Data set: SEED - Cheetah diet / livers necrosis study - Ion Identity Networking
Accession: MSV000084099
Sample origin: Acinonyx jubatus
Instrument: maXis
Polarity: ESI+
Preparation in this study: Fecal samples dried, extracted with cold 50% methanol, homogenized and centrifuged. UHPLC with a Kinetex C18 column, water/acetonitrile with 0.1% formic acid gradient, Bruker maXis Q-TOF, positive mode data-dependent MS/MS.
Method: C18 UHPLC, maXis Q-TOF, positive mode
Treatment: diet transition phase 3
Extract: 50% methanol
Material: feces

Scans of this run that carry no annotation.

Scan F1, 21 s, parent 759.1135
121.0642   33
122.0679   3
138.0906   16
540.0051   3
622.0289   100
623.0316   13
624.0381   2

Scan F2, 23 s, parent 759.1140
121.0643   35
122.0681   4
138.0908   18
622.0292   100
623.0330   15
624.0327   3

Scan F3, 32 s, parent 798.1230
132.0451   5
132.0807   2
159.0887   3
160.0752   100
161.0790   9
177.1018   93
178.1039   10
622.0304   10

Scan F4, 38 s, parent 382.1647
84.9589   6
138.0214   5
156.0325   9
174.0432   6
184.0275   100
185.0313   6
192.0539   4
202.0377   99
203.0407   8
204.0432   2
220.0479   29
221.0529   3
283.0946   17
301.1098   3

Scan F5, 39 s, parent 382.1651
84.0835   3
84.9609   8
102.9707   3
138.0238   7
156.0358   6
174.0423   7
184.0270   69
185.0316   3
192.0518   3
202.0381   100
203.0374   6
220.0494   29
221.0491   4
225.0532   4
283.0966   8

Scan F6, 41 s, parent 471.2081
132.0663   20
195.0759   55
196.0781   8
223.0704   100
224.0730   10
232.1373   5
294.1430   9
322.1413   7

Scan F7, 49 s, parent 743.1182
105.0691   15
122.0951   20
540.0078   2
622.0298   100
623.0333   16
624.0292   3
644.0059   4

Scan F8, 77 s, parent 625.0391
393.9705   3
477.9894   5
540.0057   12
558.0196   4
622.0286   100
623.0320   17

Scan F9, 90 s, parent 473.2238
116.0709   10
144.0794   16
157.0946   6
195.0751   70
196.0785   10
213.0847   4
223.0701   100
224.0727   18
294.1430   18
322.1409   14

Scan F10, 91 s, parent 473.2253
116.0686   8
133.0746   3
144.0631   3
144.0830   13
195.0758   58
196.0770   9
213.0826   5
223.0708   100
224.0739   16
232.0926   3
294.1493   8
322.1375   8

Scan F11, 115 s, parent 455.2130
70.0686   4
72.0801   5
116.0703   9
120.0418   4
166.0488   5
167.0813   5
195.0752   70
196.0809   8
223.0701   100
224.0746   14
232.1438   6
294.1446   23
322.1385   7

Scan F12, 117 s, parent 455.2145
116.0703   20
140.0669   4
167.0808   4
195.0768   78
196.0817   7
213.0889   7
223.0708   100
224.0740   12
232.1427   5
294.1459   14
322.1441   7

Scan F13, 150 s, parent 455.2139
116.0693   20
122.0598   5
129.1065   4
136.0769   5
173.1280   4
177.0630   4
179.0811   3
195.0764   71
196.0807   5
213.1264   3
223.0700   100
224.0737   14
230.0822   3
232.1440   8
294.1425   14
322.1389   8
323.1501   3

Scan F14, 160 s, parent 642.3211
72.0816   20
171.1487   100
172.1520   20
175.1176   19
177.0580   6
185.0921   8
199.1428   47
200.1387   5
212.1027   8
213.0856   8
288.2000   12
293.0728   14
313.1852   16
314.1897   6
327.0969   7
402.2519   15
424.1467   6
486.2302   34
486.7343   14
525.7349   6
526.2274   13
531.2839   11
532.2858   6
543.2534   20
543.7460   7
544.2495   6
602.0232   6
628.3118   6

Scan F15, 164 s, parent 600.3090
86.0964   40
87.0562   9
87.0988   7
143.1174   59
144.1209   8
157.1326   100
158.0917   8
158.1357   16
171.1123   21
175.1174   26
185.1263   65
186.0856   12
186.1322   13
228.1391   7
242.1485   59
268.1384   7
285.1548   12
286.1514   21
303.1764   8
315.1284   7
327.2401   12
355.2363   8
356.1900   8
383.1614   7
417.2235   7
500.2334   7
514.2336   12
531.2618   33

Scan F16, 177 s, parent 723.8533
136.0757   80
137.0794   12
169.0968   10
175.1189   12
186.1236   8
214.1206   11
235.1436   100
236.1478   14
263.1379   93
264.1422   27
288.2050   12
313.1857   7
362.2043   27
402.2502   18
431.2324   6
476.2530   11
477.2435   8
477.7172   10
486.2307   30
486.7299   11
526.2207   7
543.2538   12
543.7543   9
609.2961   6
628.3010   8
645.3297   7
715.3470   6
723.8550   10

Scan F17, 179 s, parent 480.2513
70.0665   5
86.0964   17
87.0558   5
130.0852   5
132.0762   7
147.1122   4
157.0957   8
159.0923   13
167.0811   6
170.0588   5
173.1281   100
174.1301   12
184.1069   6
185.0917   7
201.1233   21
212.1031   16
229.1302   6
243.1090   8
270.1240   4
288.1662   5
316.1610   12
333.1908   9
336.6743   6
337.1772   4
340.1613   9
427.1908   5
444.2238   8
461.2530   4

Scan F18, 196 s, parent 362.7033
70.0663   4
86.0974   15
110.0631   4
120.0802   21
129.1012   20
130.0853   14
136.0745   100
137.0785   12
147.1105   6
169.0985   4
184.0616   4
186.1227   5
188.0723   6
199.0901   4
204.1337   38
205.1372   4
217.1304   13
218.0889   4
243.0811   4
249.1572   7
273.1185   10
351.2023   7
361.1348   4

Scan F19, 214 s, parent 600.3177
86.0963   17
167.0722   6
181.0496   30
187.1440   100
188.1471   11
200.1371   11
202.0814   9
213.0865   12
215.1398   12
216.0989   16
228.1334   39
229.1189   9
230.0768   48
272.1523   6
295.1389   6
311.1712   11
313.1508   7
313.2240   8
314.1305   7
319.1982   16
329.1447   24
329.1785   7
341.2169   12
430.2291   20
434.2271   7
513.2626   7
531.2756   33
532.2783   9

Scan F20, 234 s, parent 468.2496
126.1034   3
136.0782   3
170.0897   6
180.0985   3
211.1225   4
213.1579   3
225.1374   4
241.1308   5
270.1393   3
271.1435   4
283.1446   3
284.1509   4
285.1586   17
286.1583   7
343.1658   21
344.1719   100
345.1761   28
346.1789   6
347.1668   3
465.2714   6
466.2843   5

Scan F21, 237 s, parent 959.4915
86.0971   3
101.0724   5
185.0895   5
202.1196   3
216.0963   11
228.1337   7
229.1170   4
230.1171   3
234.1208   5
246.1436   10
247.1477   3
262.1205   7
295.1412   12
296.1414   3
313.1493   19
314.1538   3
333.1819   5
375.2021   5
395.1987   3
412.2177   7
413.2037   6
430.2288   100
431.2325   21
446.2388   3
543.3145   8
544.2307   3
641.3189   3
758.4188   4

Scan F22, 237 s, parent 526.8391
70.0666   7
72.0821   10
86.0959   31
129.1005   9
143.1165   20
147.1124   9
157.1327   100
158.1369   12
171.1128   23
185.1282   33
199.1082   19
213.1532   8
225.1578   7
227.1018   32
228.1089   7
242.1488   21
242.1850   7
260.1951   36
270.1833   24
271.1837   10
284.1942   8
340.1862   19
341.1855   10
355.2297   7
371.2236   7
389.2419   9
486.2901   42
487.2962   15

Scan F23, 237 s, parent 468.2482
86.0974   3
120.0812   7
121.0884   4
150.0548   4
175.1198   3
260.0444   4
285.1599   24
343.1676   12
344.1732   100
345.1771   29
456.2948   6
468.2485   8

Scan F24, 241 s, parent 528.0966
230.0868   3
248.0944   2
255.0651   11
274.0381   13
277.0469   100
278.0506   11
283.0438   10
311.0186   3
329.0314   6

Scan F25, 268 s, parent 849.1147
271.0602   56
272.0617   22
273.0604   5
309.0064   26
310.0056   5
325.1454   4
327.0154   22
328.0195   9
345.0280   59
346.0324   10
363.0367   71
364.0430   9
365.0355   5
444.0329   4
579.0604   100
580.0614   48
581.0703   8
597.0681   76
598.0765   23
599.0706   6

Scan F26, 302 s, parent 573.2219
142.9377   2
166.0859   23
167.0884   6
180.1031   3
283.0583   31
284.0623   4
448.1391   100
449.1428   26
450.1479   5

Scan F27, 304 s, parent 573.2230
164.9177   3
166.0850   29
167.0885   2
283.0604   21
284.0620   2
291.1686   6
448.1376   100
449.1417   27
450.1424   6
451.1474   2

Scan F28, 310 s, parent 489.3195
145.0978   4
395.2570   5
399.3020   5
487.2990   18
489.3189   100

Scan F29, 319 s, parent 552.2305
107.0860   2
161.1315   2
215.1805   3
319.1608   3
357.2811   10
395.2261   60
396.2312   21
397.2274   2
397.2691   3
399.1170   2
413.2363   82
414.2390   29
415.2429   3
417.1275   3
431.2473   33
432.2502   11
449.2602   5
493.1930   77
494.1956   20
495.1917   5
511.2036   100
512.2082   26
513.2041   9
529.2134   83
530.2164   20
531.2163   9
547.2220   16
548.2283   6

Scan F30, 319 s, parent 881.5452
201.1664   2
215.1806   2
261.1839   3
319.2439   3
337.2524   4
338.3693   2
339.2690   5
340.2691   3
355.2623   100
356.2684   22
357.2780   64
358.2820   15
373.1886   3
373.2739   63
374.2753   15
375.2853   5
389.2675   3
391.2921   3
392.2912   2
397.2719   3
802.5912   2

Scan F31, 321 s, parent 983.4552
357.2782   10
358.2830   5
392.3158   3
397.2696   100
398.2755   22
399.2763   3
493.1969   4
495.2368   6
511.1566   3
511.2057   16
512.2029   5
513.2147   2
517.2217   18
518.2239   2
529.2090   25
530.2074   3
547.2213   13
548.2295   2
549.2229   3
787.5241   8
788.5115   4
789.5460   2
885.3716   2
885.4886   66
886.4916   38
887.5038   10
888.5045   4
909.5149   2

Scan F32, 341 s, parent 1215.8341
413.2381   3
431.2499   4
449.2602   2
805.5324   9
806.5358   4
823.5419   100
824.5449   52
825.5464   14
826.5487   3
827.5410   2
841.5513   15
842.5541   7
843.5538   2
1215.8342   8

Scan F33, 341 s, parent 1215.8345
805.5327   3
823.5409   100
824.5440   51
825.5477   15
826.5495   3
827.5352   2
1215.8350   2

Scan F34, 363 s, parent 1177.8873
339.2680   6
357.2787   100
358.2821   27
359.2852   4
375.2890   20
376.2925   6
393.2993   2
767.5829   4
768.5868   2
785.5934   19
786.5972   10
787.6000   3

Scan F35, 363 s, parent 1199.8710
415.2818   100
416.2854   26
417.2885   4
433.2922   13
434.2954   3
807.5753   18
808.5790   10
809.5818   3

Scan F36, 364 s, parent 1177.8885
339.2681   12
340.2712   3
357.2788   100
358.2820   48
359.2850   6
375.2890   31
376.2925   8
393.2994   4
767.5829   5
768.5862   3
785.5934   24
786.5966   13
787.6005   4

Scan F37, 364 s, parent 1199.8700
357.2787   2
413.2657   6
415.2818   100
416.2852   26
417.2888   4
433.2925   13
434.2958   3
807.5752   20
808.5783   11
809.5803   3

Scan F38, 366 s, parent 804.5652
355.2632   4
356.2666   2
357.2784   23
358.2816   6
373.2745   2
408.3117   2
410.2572   3
411.2638   3
413.2657   100
414.2695   26
415.2811   58
416.2851   10
433.2932   7
608.4182   3

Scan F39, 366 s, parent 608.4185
215.1779   5
221.1536   5
337.2537   6
339.2657   6
355.2629   15
357.2786   100
358.2821   22
359.2856   4
401.2518   10
401.7546   8
402.2586   9
403.2629   5
410.2574   26
410.7589   12
411.2644   13
411.7675   5
412.2677   5
413.2432   4
429.2314   38
430.2350   12
431.2445   16
432.2503   5
447.2420   54
448.2455   13
449.2563   20
450.2587   4
465.2524   10
467.2704   6

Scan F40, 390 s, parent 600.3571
559.3307   33
560.3313   10
577.3415   100
578.3450   33
579.3491   9
595.3521   36
596.3568   11
597.3578   4

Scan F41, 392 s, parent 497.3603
107.0831   11
119.0870   8
121.0988   8
123.1173   7
135.1165   11
147.1146   6
149.1296   6
161.1293   7
175.1503   10
184.0729   7
187.1488   9
201.1641   9
203.1792   9
219.1737   7
245.1946   6
421.3471   10
457.3633   7
497.3610   100

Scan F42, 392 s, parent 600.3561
559.3347   25
560.3304   12
577.3408   100
578.3496   24
579.3416   4
595.3487   27
596.3585   9

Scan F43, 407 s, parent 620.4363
125.9909   3
245.9375   3
269.9358   4
274.9323   4
287.9454   4
289.9453   7
290.9252   4
291.9402   4
309.9479   4
331.9559   10
351.9578   7
353.9522   4
373.9641   6
393.9693   21
395.9645   3
413.9750   12
415.9709   12
416.9576   5
455.9888   22
457.9814   4
475.9969   22
476.9978   3
477.9907   39
478.9899   5
540.0060   100
541.0104   15
558.0179   30
559.0236   4

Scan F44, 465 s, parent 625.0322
393.9708   3
415.9699   2
455.9859   2
475.9937   3
477.9888   5
540.0065   13
558.0157   4
622.0284   100
623.0308   17

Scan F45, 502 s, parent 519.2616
252.0548   4
307.1058   4
308.1178   5
363.1668   13
364.1719   6
517.3588   4
519.2610   100

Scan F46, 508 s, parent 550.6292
91.0566   4
199.1286   3
207.0328   6
223.0638   23
224.0614   3
225.0424   17
266.9975   9
268.9783   2
281.0488   9
282.0504   2
285.0079   10
286.0085   3
298.3364   2
299.0608   18
300.0584   2
303.0143   3
311.2938   2
355.0680   37
356.0664   3
359.0247   3
371.0941   4
429.0896   2
550.6301   100

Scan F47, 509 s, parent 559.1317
207.0280   2
223.0627   4
224.0616   5
225.0599   5
226.0407   3
227.0388   5
268.0031   2
281.0490   2
282.0486   4
283.0391   2
285.0082   3
286.0056   2
287.0017   3
288.0065   2
299.0630   8
301.0600   8
355.0762   2
356.0685   3
357.0672   9
358.0655   6
359.0606   2
559.1304   100

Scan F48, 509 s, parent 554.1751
73.0473   11
199.1323   13
200.1343   7
207.0319   8
223.0630   93
224.0638   12
225.0418   46
226.0393   12
266.9970   29
281.0504   34
282.0490   15
283.0416   10
285.0104   40
286.0098   10
287.0090   10
297.0788   10
299.0616   47
300.0616   14
301.0598   8
311.2927   23
355.0680   89
356.0695   29
357.0652   26
358.0673   8
371.0962   8
550.6281   37
551.6324   100
552.6334   25

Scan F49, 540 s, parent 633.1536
73.0470   3
223.0575   5
224.0609   6
225.0557   5
281.0542   4
283.2533   4
285.0083   7
299.0604   4
309.2785   3
311.2921   8
343.0073   4
355.0691   4
356.0715   5
357.0722   8
358.0693   8
633.1492   100

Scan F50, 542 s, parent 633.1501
223.0623   7
224.0640   3
225.0618   5
227.0377   3
266.9966   2
268.9966   2
283.0492   2
283.2664   3
285.0057   4
286.0121   2
287.0044   3
297.0838   2
299.0591   4
300.0659   3
301.0579   4
311.2926   2
355.0698   6
356.0705   6
357.0683   17
358.0686   6
359.0318   2
360.0301   2
361.0265   3
371.0971   2
372.0999   3
373.1018   5
431.0874   2
633.1498   100

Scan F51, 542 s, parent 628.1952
73.0476   9
149.0426   7
207.0317   5
223.0622   65
224.0623   12
225.0428   21
266.9980   22
267.9956   9
281.0496   24
282.0509   7
285.0085   33
286.0090   6
287.0043   6
297.0820   10
299.0611   37
300.0614   13
303.0186   5
341.0169   12
342.0145   5
355.0691   100
356.0679   33
357.0673   22
359.0289   21
360.0261   7
361.0254   5
371.0996   25
372.0995   7
429.0885   11
